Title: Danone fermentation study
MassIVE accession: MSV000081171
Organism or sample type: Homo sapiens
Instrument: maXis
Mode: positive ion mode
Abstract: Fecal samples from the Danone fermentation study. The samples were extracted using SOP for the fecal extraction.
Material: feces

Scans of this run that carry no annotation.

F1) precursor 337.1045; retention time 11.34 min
| m/z | rel. int. |
|---|---|
| 337.1049 | 100 |
| 330.8462 | 12 |
| 322.8297 | 1 |
| 321.3494 | 1 |
| 314.8747 | 3 |
| 312.8404 | 4 |
| 291.8764 | 2 |
| 270.8912 | 2 |
| 255.8611 | 1 |
| 250.8858 | 2 |
| 250.8586 | 2 |
| 232.8697 | 1 |
| 170.9155 | 2 |
| 98.9861 | 5 |

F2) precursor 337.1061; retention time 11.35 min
| m/z | rel. int. |
|---|---|
| 337.1041 | 100 |
| 330.8482 | 16 |
| 319.9170 | 1 |
| 314.8694 | 2 |
| 312.8332 | 3 |
| 306.8817 | 2 |
| 295.8644 | 1 |
| 268.8968 | 3 |
| 264.8862 | 1 |
| 250.8836 | 4 |
| 214.8661 | 1 |
| 197.0109 | 1 |
| 143.1328 | 1 |
| 98.9823 | 1 |

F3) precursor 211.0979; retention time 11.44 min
| m/z | rel. int. |
|---|---|
| 211.0983 | 5 |
| 206.9351 | 6 |
| 205.9298 | 5 |
| 205.0255 | 6 |
| 204.9684 | 8 |
| 194.9905 | 7 |
| 188.9222 | 14 |
| 184.9287 | 6 |
| 178.0582 | 5 |
| 170.9196 | 6 |
| 150.0631 | 16 |
| 149.0594 | 100 |
| 138.9622 | 4 |
| 105.0359 | 17 |

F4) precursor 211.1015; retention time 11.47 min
| m/z | rel. int. |
|---|---|
| 207.0338 | 7 |
| 204.9200 | 6 |
| 199.9223 | 7 |
| 193.9230 | 10 |
| 188.9219 | 10 |
| 185.1298 | 5 |
| 184.9302 | 7 |
| 175.0984 | 7 |
| 160.9621 | 5 |
| 149.0611 | 100 |
| 142.9549 | 5 |
| 129.9978 | 6 |
| 105.0341 | 76 |
| 95.0538 | 5 |

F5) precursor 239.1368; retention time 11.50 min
| m/z | rel. int. |
|---|---|
| 233.9224 | 10 |
| 229.9527 | 15 |
| 211.9427 | 71 |
| 196.9386 | 8 |
| 194.9298 | 8 |
| 193.9293 | 20 |
| 188.9263 | 42 |
| 180.9111 | 11 |
| 178.9488 | 11 |
| 171.9194 | 12 |
| 164.0760 | 19 |
| 163.0756 | 100 |
| 137.0986 | 8 |
| 105.0319 | 52 |

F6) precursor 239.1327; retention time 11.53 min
| m/z | rel. int. |
|---|---|
| 236.9250 | 12 |
| 216.9019 | 16 |
| 214.9347 | 13 |
| 211.9425 | 16 |
| 205.9329 | 9 |
| 203.9404 | 10 |
| 193.9304 | 13 |
| 188.9242 | 24 |
| 164.0784 | 18 |
| 163.0760 | 100 |
| 160.9372 | 13 |
| 155.9770 | 9 |
| 152.9050 | 11 |
| 105.0334 | 52 |

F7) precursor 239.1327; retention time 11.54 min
| m/z | rel. int. |
|---|---|
| 233.9278 | 17 |
| 216.9222 | 14 |
| 215.9332 | 9 |
| 212.9205 | 11 |
| 211.9428 | 15 |
| 196.9716 | 9 |
| 188.9511 | 9 |
| 182.1518 | 10 |
| 178.9503 | 13 |
| 163.0767 | 100 |
| 152.9366 | 10 |
| 146.9750 | 8 |
| 121.1042 | 9 |
| 105.0330 | 40 |

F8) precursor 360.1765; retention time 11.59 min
| m/z | rel. int. |
|---|---|
| 357.8715 | 4 |
| 338.8503 | 4 |
| 337.8664 | 5 |
| 323.3728 | 4 |
| 314.8757 | 16 |
| 296.8813 | 6 |
| 295.8271 | 4 |
| 267.8837 | 7 |
| 231.8613 | 4 |
| 163.0753 | 100 |
| 149.0660 | 6 |
| 113.9613 | 6 |
| 105.0336 | 25 |
| 99.0419 | 5 |

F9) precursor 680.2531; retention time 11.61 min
| m/z | rel. int. |
|---|---|
| 664.7311 | 7 |
| 644.6374 | 6 |
| 597.6230 | 8 |
| 595.6981 | 8 |
| 528.9196 | 7 |
| 486.7395 | 12 |
| 428.7643 | 7 |
| 366.1371 | 22 |
| 365.1367 | 100 |
| 365.0741 | 11 |
| 339.0240 | 6 |
| 338.1250 | 17 |
| 337.1069 | 13 |
| 142.9466 | 6 |

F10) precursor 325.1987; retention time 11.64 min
| m/z | rel. int. |
|---|---|
| 325.2003 | 100 |
| 320.8983 | 8 |
| 317.3839 | 8 |
| 313.1001 | 15 |
| 310.8264 | 8 |
| 307.9694 | 9 |
| 303.3713 | 9 |
| 288.8833 | 10 |
| 280.8864 | 9 |
| 278.8244 | 10 |
| 274.8977 | 10 |
| 258.9276 | 8 |
| 195.1358 | 9 |
| 84.9590 | 11 |

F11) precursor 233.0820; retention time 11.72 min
| m/z | rel. int. |
|---|---|
| 233.0780 | 100 |
| 228.9088 | 4 |
| 215.0247 | 8 |
| 211.9367 | 8 |
| 210.9359 | 9 |
| 209.0648 | 4 |
| 207.0204 | 4 |
| 199.0163 | 3 |
| 192.9793 | 6 |
| 180.9774 | 4 |
| 179.9230 | 4 |
| 154.9431 | 3 |
| 145.0177 | 4 |
| 105.0338 | 18 |

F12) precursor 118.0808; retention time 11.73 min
| m/z | rel. int. |
|---|---|
| 104.9379 | 100 |
| 94.9444 | 97 |

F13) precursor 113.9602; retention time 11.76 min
| m/z | rel. int. |
|---|---|
| 113.9629 | 100 |
| 108.9573 | 13 |
| 100.9427 | 25 |
| 90.9473 | 73 |

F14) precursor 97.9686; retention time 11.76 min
| m/z | rel. int. |
|---|---|
| 97.9649 | 8 |
| 96.0098 | 100 |
| 95.0109 | 10 |
| 87.0049 | 16 |

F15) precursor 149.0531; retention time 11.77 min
| m/z | rel. int. |
|---|---|
| 140.9508 | 3 |
| 137.0541 | 4 |
| 132.1009 | 5 |
| 132.0001 | 7 |
| 126.9720 | 4 |
| 122.0206 | 5 |
| 106.9588 | 5 |
| 105.0329 | 100 |
| 104.0275 | 5 |
| 95.0464 | 5 |

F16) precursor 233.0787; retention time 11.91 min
| m/z | rel. int. |
|---|---|
| 233.0773 | 100 |
| 229.9016 | 4 |
| 211.9408 | 13 |
| 210.9359 | 7 |
| 209.0493 | 4 |
| 207.0942 | 4 |
| 207.0243 | 3 |
| 204.9446 | 4 |
| 201.9325 | 7 |
| 197.0129 | 3 |
| 166.9336 | 3 |
| 157.0517 | 5 |
| 145.0992 | 3 |
| 105.0338 | 7 |

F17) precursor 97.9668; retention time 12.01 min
| m/z | rel. int. |
|---|---|
| 96.0100 | 100 |
| 91.9995 | 46 |
| 87.0030 | 67 |
| 86.0070 | 37 |
| 80.9763 | 24 |

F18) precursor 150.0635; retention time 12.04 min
| m/z | rel. int. |
|---|---|
| 150.0637 | 91 |
| 146.0155 | 7 |
| 132.0004 | 9 |
| 131.9533 | 6 |
| 130.0108 | 5 |
| 128.0185 | 4 |
| 126.9731 | 7 |
| 106.0231 | 4 |
| 105.0335 | 100 |
| 104.9725 | 9 |
| 99.0018 | 5 |
| 89.9806 | 5 |
| 88.0096 | 7 |
| 84.9612 | 6 |

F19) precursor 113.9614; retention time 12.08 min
| m/z | rel. int. |
|---|---|
| 113.9635 | 100 |
| 110.9487 | 4 |
| 108.9578 | 34 |
| 108.0124 | 5 |
| 104.0143 | 8 |
| 100.9426 | 11 |
| 97.0273 | 7 |
| 90.9485 | 97 |

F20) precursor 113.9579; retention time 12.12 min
| m/z | rel. int. |
|---|---|
| 108.9576 | 10 |
| 100.9432 | 4 |
| 91.9483 | 4 |
| 90.9479 | 100 |
| 89.0053 | 6 |

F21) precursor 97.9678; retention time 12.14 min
| m/z | rel. int. |
|---|---|
| 96.0089 | 100 |
| 87.0048 | 98 |
| 86.0082 | 21 |

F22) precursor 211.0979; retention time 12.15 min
| m/z | rel. int. |
|---|---|
| 205.0385 | 5 |
| 194.1034 | 5 |
| 191.9411 | 4 |
| 186.9593 | 4 |
| 179.0032 | 4 |
| 178.9123 | 4 |
| 150.0604 | 13 |
| 149.0603 | 100 |
| 146.0598 | 4 |
| 143.9986 | 5 |
| 122.1105 | 4 |
| 109.0998 | 6 |
| 106.0299 | 4 |
| 105.0331 | 56 |

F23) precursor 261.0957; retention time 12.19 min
| m/z | rel. int. |
|---|---|
| 258.9304 | 65 |
| 250.1635 | 62 |
| 248.9443 | 68 |
| 245.8857 | 59 |
| 243.1587 | 68 |
| 229.0665 | 59 |
| 222.9205 | 100 |
| 203.1763 | 81 |
| 188.9104 | 59 |
| 167.0217 | 92 |
| 154.9380 | 68 |
| 148.9529 | 59 |
| 143.0378 | 57 |
| 140.9538 | 70 |

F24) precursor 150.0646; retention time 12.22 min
| m/z | rel. int. |
|---|---|
| 150.0659 | 99 |
| 140.9576 | 12 |
| 135.0467 | 12 |
| 132.0040 | 10 |
| 122.0174 | 10 |
| 105.0329 | 100 |
| 104.9790 | 10 |

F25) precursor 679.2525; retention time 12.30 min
| m/z | rel. int. |
|---|---|
| 602.7916 | 5 |
| 552.8958 | 4 |
| 499.7273 | 7 |
| 480.7542 | 4 |
| 464.0020 | 4 |
| 431.7476 | 5 |
| 384.8188 | 5 |
| 367.1403 | 6 |
| 366.1347 | 14 |
| 365.1373 | 100 |
| 337.1060 | 38 |
| 334.8206 | 5 |
| 149.0582 | 6 |
| 105.0367 | 5 |

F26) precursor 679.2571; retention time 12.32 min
| m/z | rel. int. |
|---|---|
| 630.0600 | 7 |
| 619.3203 | 6 |
| 588.6991 | 5 |
| 540.7903 | 7 |
| 518.7527 | 6 |
| 375.0518 | 5 |
| 366.1259 | 7 |
| 365.1390 | 100 |
| 338.1137 | 15 |
| 337.1038 | 30 |
| 337.0211 | 7 |
| 164.0796 | 6 |
| 134.1244 | 8 |
| 105.0339 | 7 |

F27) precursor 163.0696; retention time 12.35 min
| m/z | rel. int. |
|---|---|
| 140.9607 | 13 |
| 137.0759 | 26 |
| 117.9808 | 20 |
| 117.9609 | 15 |
| 105.0340 | 100 |

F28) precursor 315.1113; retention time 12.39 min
| m/z | rel. int. |
|---|---|
| 151.0626 | 3 |
| 150.0636 | 11 |
| 149.0595 | 100 |
| 105.0331 | 11 |

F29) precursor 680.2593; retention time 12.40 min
| m/z | rel. int. |
|---|---|
| 637.1769 | 8 |
| 613.9622 | 6 |
| 603.7543 | 6 |
| 602.0606 | 6 |
| 599.2487 | 5 |
| 545.8378 | 6 |
| 532.8162 | 6 |
| 367.1432 | 10 |
| 366.1362 | 38 |
| 365.1351 | 100 |
| 337.1035 | 68 |
| 337.0285 | 9 |
| 150.0652 | 6 |
| 105.0336 | 5 |

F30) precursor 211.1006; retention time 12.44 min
| m/z | rel. int. |
|---|---|
| 198.9537 | 2 |
| 193.1165 | 2 |
| 189.0071 | 2 |
| 186.9828 | 2 |
| 186.9494 | 3 |
| 172.9520 | 2 |
| 168.9271 | 2 |
| 150.0653 | 13 |
| 149.0595 | 100 |
| 149.0320 | 3 |
| 148.9310 | 2 |
| 106.0377 | 5 |
| 105.0351 | 34 |

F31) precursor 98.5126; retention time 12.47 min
| m/z | rel. int. |
|---|---|
| 96.0099 | 100 |
| 87.1038 | 22 |
| 87.0048 | 92 |

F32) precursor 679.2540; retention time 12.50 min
| m/z | rel. int. |
|---|---|
| 585.0820 | 7 |
| 581.2401 | 7 |
| 545.7603 | 7 |
| 490.0042 | 6 |
| 372.0267 | 6 |
| 366.1451 | 31 |
| 365.1355 | 100 |
| 355.1017 | 6 |
| 338.1094 | 15 |
| 337.1064 | 28 |
| 337.0703 | 7 |
| 325.1353 | 9 |
| 262.0061 | 8 |
| 145.0493 | 6 |

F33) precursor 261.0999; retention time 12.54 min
| m/z | rel. int. |
|---|---|
| 255.2466 | 73 |
| 230.9721 | 100 |
| 196.9162 | 83 |
| 178.9967 | 83 |
| 166.9875 | 73 |
| 160.9541 | 77 |
| 153.9245 | 60 |
| 105.0316 | 83 |
| 99.9906 | 97 |

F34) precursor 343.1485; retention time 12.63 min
| m/z | rel. int. |
|---|---|
| 324.1275 | 4 |
| 314.8526 | 3 |
| 297.0767 | 3 |
| 289.7777 | 3 |
| 283.0304 | 6 |
| 265.1020 | 5 |
| 249.9214 | 4 |
| 220.8945 | 5 |
| 218.0355 | 3 |
| 192.9943 | 3 |
| 188.9295 | 3 |
| 164.0815 | 17 |
| 163.0752 | 100 |
| 105.0342 | 35 |

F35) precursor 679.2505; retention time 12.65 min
| m/z | rel. int. |
|---|---|
| 627.8539 | 5 |
| 601.4385 | 7 |
| 580.6840 | 6 |
| 573.0052 | 7 |
| 534.7260 | 7 |
| 483.9710 | 6 |
| 422.9355 | 5 |
| 367.1688 | 5 |
| 366.1386 | 21 |
| 366.1066 | 6 |
| 365.1395 | 100 |
| 338.1115 | 27 |
| 337.1034 | 40 |
| 233.0784 | 5 |

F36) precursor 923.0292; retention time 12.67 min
| m/z | rel. int. |
|---|---|
| 790.9991 | 13 |
| 789.9934 | 100 |
| 678.9762 | 18 |
| 677.9747 | 36 |
| 657.9598 | 11 |
| 565.9587 | 25 |
| 545.9697 | 9 |
| 453.9511 | 29 |
| 321.9227 | 10 |
| 297.9326 | 7 |
| 247.9344 | 17 |
| 245.9386 | 11 |
| 229.9224 | 7 |
| 227.9291 | 9 |

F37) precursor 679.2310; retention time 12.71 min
| m/z | rel. int. |
|---|---|
| 659.5504 | 4 |
| 600.5159 | 6 |
| 560.0310 | 4 |
| 559.2248 | 6 |
| 547.4987 | 4 |
| 431.8542 | 6 |
| 409.0198 | 4 |
| 366.1410 | 29 |
| 365.1331 | 100 |
| 338.1339 | 7 |
| 338.1056 | 9 |
| 337.1069 | 91 |
| 335.1367 | 5 |
| 334.0900 | 6 |

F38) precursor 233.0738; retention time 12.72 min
| m/z | rel. int. |
|---|---|
| 217.1081 | 34 |
| 215.0285 | 33 |
| 212.0529 | 48 |
| 209.0673 | 40 |
| 209.0292 | 28 |
| 196.0130 | 36 |
| 194.0303 | 34 |
| 193.9342 | 34 |
| 185.9212 | 31 |
| 160.0124 | 31 |
| 151.1043 | 60 |
| 105.0322 | 100 |
| 84.9570 | 38 |
| 83.0236 | 36 |

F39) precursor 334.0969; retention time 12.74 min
| m/z | rel. int. |
|---|---|
| 321.3983 | 2 |
| 312.8300 | 3 |
| 268.8954 | 3 |
| 208.9206 | 2 |
| 208.0537 | 2 |
| 188.9047 | 2 |
| 151.0659 | 4 |
| 150.0637 | 25 |
| 149.0998 | 3 |
| 149.0603 | 100 |
| 149.0371 | 4 |
| 134.9863 | 3 |
| 106.0395 | 3 |
| 105.0327 | 8 |

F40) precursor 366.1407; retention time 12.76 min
| m/z | rel. int. |
|---|---|
| 366.1408 | 100 |
| 363.4291 | 8 |
| 359.8076 | 8 |
| 341.2222 | 8 |
| 337.2210 | 10 |
| 322.3666 | 11 |
| 305.8795 | 7 |
| 302.8356 | 8 |
| 283.0236 | 6 |
| 270.9047 | 6 |
| 251.0877 | 9 |
| 243.1010 | 6 |
| 231.9939 | 7 |
| 133.0644 | 8 |

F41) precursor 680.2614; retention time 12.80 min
| m/z | rel. int. |
|---|---|
| 653.6738 | 6 |
| 652.9784 | 7 |
| 545.2591 | 6 |
| 520.7943 | 7 |
| 517.0341 | 9 |
| 436.4184 | 7 |
| 422.9374 | 9 |
| 415.8434 | 7 |
| 366.1398 | 41 |
| 366.0530 | 8 |
| 365.1384 | 100 |
| 338.1052 | 16 |
| 337.1028 | 79 |
| 201.0009 | 7 |

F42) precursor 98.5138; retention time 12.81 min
| m/z | rel. int. |
|---|---|
| 96.0090 | 100 |
| 90.9477 | 16 |
| 87.0045 | 36 |

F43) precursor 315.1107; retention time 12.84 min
| m/z | rel. int. |
|---|---|
| 150.0637 | 11 |
| 149.0601 | 100 |
| 105.0336 | 12 |

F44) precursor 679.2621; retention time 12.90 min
| m/z | rel. int. |
|---|---|
| 640.7484 | 5 |
| 637.9731 | 6 |
| 559.8327 | 6 |
| 554.7448 | 5 |
| 532.6066 | 6 |
| 526.3979 | 5 |
| 523.9356 | 4 |
| 488.8513 | 5 |
| 367.1377 | 6 |
| 366.1366 | 24 |
| 365.1377 | 100 |
| 338.0967 | 11 |
| 337.1044 | 50 |
| 315.1249 | 5 |

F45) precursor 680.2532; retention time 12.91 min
| m/z | rel. int. |
|---|---|
| 668.2568 | 5 |
| 587.9445 | 4 |
| 544.8227 | 5 |
| 533.7294 | 5 |
| 456.9839 | 6 |
| 447.4203 | 6 |
| 366.1427 | 7 |
| 365.1346 | 100 |
| 351.1269 | 5 |
| 339.1083 | 5 |
| 338.1063 | 15 |
| 337.1050 | 57 |
| 337.0569 | 7 |
| 237.0677 | 5 |

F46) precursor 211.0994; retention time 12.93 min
| m/z | rel. int. |
|---|---|
| 196.0293 | 7 |
| 187.9158 | 5 |
| 179.0052 | 7 |
| 153.0902 | 5 |
| 150.0669 | 12 |
| 149.0592 | 100 |
| 144.0002 | 5 |
| 133.0856 | 4 |
| 129.0523 | 7 |
| 113.9645 | 4 |
| 111.0781 | 6 |
| 105.0339 | 47 |
| 97.0998 | 6 |
| 95.0884 | 5 |

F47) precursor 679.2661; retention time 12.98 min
| m/z | rel. int. |
|---|---|
| 665.2064 | 7 |
| 657.4169 | 5 |
| 636.7687 | 9 |
| 579.0831 | 7 |
| 547.2500 | 6 |
| 509.4394 | 6 |
| 444.8995 | 5 |
| 404.7993 | 5 |
| 372.4379 | 8 |
| 366.1383 | 22 |
| 365.1378 | 100 |
| 338.0973 | 7 |
| 337.1042 | 51 |
| 163.0780 | 8 |

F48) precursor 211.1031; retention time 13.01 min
| m/z | rel. int. |
|---|---|
| 193.9255 | 5 |
| 186.9755 | 6 |
| 186.9259 | 11 |
| 175.9147 | 4 |
| 170.9111 | 7 |
| 165.9240 | 5 |
| 160.9894 | 6 |
| 160.9025 | 5 |
| 150.0639 | 10 |
| 149.0591 | 100 |
| 125.9833 | 6 |
| 124.0470 | 6 |
| 123.0401 | 5 |
| 105.0332 | 77 |

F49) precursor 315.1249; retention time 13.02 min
| m/z | rel. int. |
|---|---|
| 150.0649 | 10 |
| 149.0599 | 100 |
| 106.0380 | 2 |
| 105.0323 | 12 |

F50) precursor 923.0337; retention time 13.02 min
| m/z | rel. int. |
|---|---|
| 790.9965 | 12 |
| 789.9942 | 100 |
| 678.9804 | 9 |
| 677.9757 | 51 |
| 657.9672 | 9 |
| 565.9622 | 39 |
| 563.9589 | 10 |
| 543.9671 | 11 |
| 453.9556 | 12 |
| 341.9405 | 14 |
| 321.9320 | 20 |
| 319.9302 | 14 |
| 250.9150 | 13 |
| 247.9343 | 22 |
